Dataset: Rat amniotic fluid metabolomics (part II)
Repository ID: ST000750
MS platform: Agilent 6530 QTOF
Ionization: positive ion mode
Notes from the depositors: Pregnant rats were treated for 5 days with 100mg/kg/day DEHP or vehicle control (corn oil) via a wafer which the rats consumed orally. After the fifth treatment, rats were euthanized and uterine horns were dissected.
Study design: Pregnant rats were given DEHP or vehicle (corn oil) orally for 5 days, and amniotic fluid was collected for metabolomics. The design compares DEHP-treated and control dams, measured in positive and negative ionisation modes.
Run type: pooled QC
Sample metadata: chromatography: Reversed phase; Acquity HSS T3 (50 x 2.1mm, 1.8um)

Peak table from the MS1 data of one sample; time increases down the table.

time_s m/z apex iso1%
961 167.013 2.8e4 -
962 143.996 6.6e3 -
963 274.184 5.6e3 -
967 246.081 7.8e3 -
967 121.100 6.2e3 -
967 167.106 4.7e3 15
970 250.178 2.4e4 18
970 228.196 1.6e4 17
971 123.508 6.6e3 -
972 149.023 2.3e4 9
972 144.018 1.4e4 -
972 328.087 9.6e3 -
972 135.017 4.9e3 -
972 246.008 4.5e3 15
972 249.113 2.3e4 18
972 114.502 6.2e3 -
972 344.243 4.9e3 26
972 183.083 4.0e3 14
975 777.694 1.3e4 18
975 317.137 8.1e3 16
976 922.010 1.4e4 -
976 351.216 4.0e3 -
977 194.115 6.9e3 14
978 123.004 5.2e3 -
981 271.165 4.0e3 -
981 437.150 4.9e3 28
982 330.264 5.5e3 30
984 246.081 5.0e3 -
985 121.101 6.5e3 -
985 167.104 4.9e3 -
986 327.217 1.1e4 21
986 291.195 4.6e3 27
987 183.085 8.9e3 28
987 365.167 7.7e3 23
987 309.206 7.6e3 22
987 344.244 6.8e3 27
987 183.086 8.4e3 30
987 162.063 4.0e3 18
989 409.164 8.2e3 29
989 186.988 4.1e3 -
990 182.985 9.6e3 -
991 289.178 5.0e3 22
993 299.142 4.1e3 -
993 253.144 4.0e3 -
994 317.137 8.4e3 22
994 277.145 4.4e3 22
994 224.096 7.1e3 -
995 365.166 6.8e3 24
996 327.217 1.3e4 22
996 183.085 9.2e3 20
996 291.195 7.6e3 21
996 309.206 5.1e3 -
997 342.264 7.5e3 23
997 265.143 6.5e3 -
1000 140.993 3.8e3 -
1006 754.375 4.4e3 80
1007 342.265 2.2e4 22
1007 743.383 5.1e3 83
1007 508.574 4.7e3 70
1007 743.882 3.9e3 55
1012 246.153 4.2e3 19
1014 245.151 4.8e3 -
1016 348.992 4.3e3 14
1022 274.274 1.6e4 15
1022 273.111 9.9e3 15
1026 276.200 5.1e3 -
1026 342.264 5.7e3 23
1027 249.112 6.2e3 -
1033 168.984 4.4e3 -
1034 491.189 9.3e3 31
1034 415.156 4.2e3 22
1034 482.190 4.0e3 -
1035 370.089 4.7e3 -
1037 271.169 4.4e3 -
1038 342.264 5.5e3 -
1038 300.200 1.3e4 21
1039 311.189 1.8e4 24
1039 230.248 7.5e3 18
1039 195.584 6.5e3 22
1042 195.103 1.0e4 -
1042 158.052 4.1e3 -
1046 153.573 9.4e3 19
1046 249.148 7.7e3 -
1046 283.243 4.9e3 -
1047 290.270 1.1e4 20
1051 96.962 4.4e3 -
1053 331.248 1.8e4 22
1053 185.102 1.6e4 19
1053 295.227 1.5e4 21
1053 205.615 9.9e3 29
1053 172.170 2.0e4 14
1053 369.198 7.2e3 23
1053 313.237 4.4e3 23
1054 194.148 7.2e3 -
1058 458.217 2.4e4 28
1058 436.235 1.9e4 34
1058 237.595 9.1e3 36
1058 186.987 4.6e3 -
1061 273.185 5.5e3 -
1061 317.176 5.3e3 21
1062 289.141 5.6e3 25
1062 185.102 1.3e4 22
1062 230.248 1.1e4 19
1063 331.249 3.0e4 18
1063 205.615 1.1e4 29
1063 369.199 9.2e3 22
1063 313.237 5.3e3 -
1067 488.270 8.9e3 -
1067 472.304 8.2e3 29
1067 432.311 1.7e4 30
1067 414.301 1.1e4 31
1068 813.040 5.6e3 -
1069 929.051 6.1e3 -
1069 928.617 4.3e3 -
1069 593.263 3.0e4 35
1069 812.795 5.3e3 63
1070 929.192 4.1e3 -
1070 812.919 5.4e3 -
1071 928.910 6.5e3 -
1071 928.766 5.8e3 -
1073 409.257 4.4e3 -
1074 519.329 7.2e3 31
1074 356.280 1.3e4 24
1079 301.133 4.1e3 -
1083 143.052 5.6e3 -
1083 295.224 4.3e3 -
1084 185.103 1.3e4 22
1084 331.249 1.1e4 23
1084 369.200 7.1e3 -
1085 140.994 4.2e3 -
1087 387.253 5.7e3 32
1087 409.236 4.6e3 23
1087 128.987 7.8e3 -
1090 239.163 2.1e4 14
1091 249.044 4.2e3 -
1091 197.553 1.6e4 24
1091 651.220 1.3e4 43
1091 315.124 1.2e4 25
1091 177.040 8.8e3 25
1091 399.076 8.8e3 22
1099 357.205 7.5e3 24
1102 273.112 6.9e3 -
1102 233.086 6.1e3 24
1102 274.113 4.2e3 -
1102 633.256 1.8e4 39
1102 195.138 1.2e4 16
1102 117.046 4.3e3 -
1103 238.112 1.1e4 -
1104 285.104 5.0e3 -
1104 750.665 5.5e3 -
1105 750.417 6.6e3 52
1106 110.009 6.9e3 -
1107 415.213 1.3e4 26
1107 227.085 4.6e3 35
1107 453.168 3.9e3 28
1107 432.240 5.3e3 32
1110 306.111 4.8e3 -
1112 456.332 9.0e3 30
1112 167.013 3.0e4 -
1113 168.984 4.3e3 -
1114 407.243 5.3e3 29
1117 143.994 7.6e3 -
1117 250.112 5.0e3 -
1117 333.205 2.0e4 21
1118 140.993 4.5e3 -
1120 311.221 4.2e3 -
1121 523.287 4.7e3 33
1121 583.756 7.1e3 18
1121 645.290 7.0e3 43
1121 582.248 5.2e3 -
1121 304.300 4.7e3 28
1121 613.265 4.6e3 48
1122 296.220 1.0e4 -
1123 152.565 2.2e4 22
1123 195.075 1.1e4 23
1123 448.306 7.0e3 41
1123 132.052 4.8e3 -
1124 174.560 2.8e4 19
1124 353.092 1.1e4 -
1124 209.118 1.1e4 -
1124 348.112 9.5e3 19
1124 307.089 6.5e3 -
1124 269.140 6.1e3 18
1124 354.084 5.7e3 23
1124 529.206 4.0e3 35
1125 237.147 2.4e4 14
1125 155.143 6.1e3 13
1125 215.164 5.0e3 16
1126 358.296 9.4e3 25
1127 149.023 1.8e4 -
1128 344.119 5.9e3 25
1128 114.503 4.7e3 -
1128 370.295 6.4e3 27
1128 123.508 4.1e3 -
1129 295.226 7.8e3 -
1131 185.102 2.2e4 22
1131 369.198 1.5e4 19
1131 313.237 8.2e3 20
1131 331.249 2.8e4 22
1131 375.214 1.3e4 23
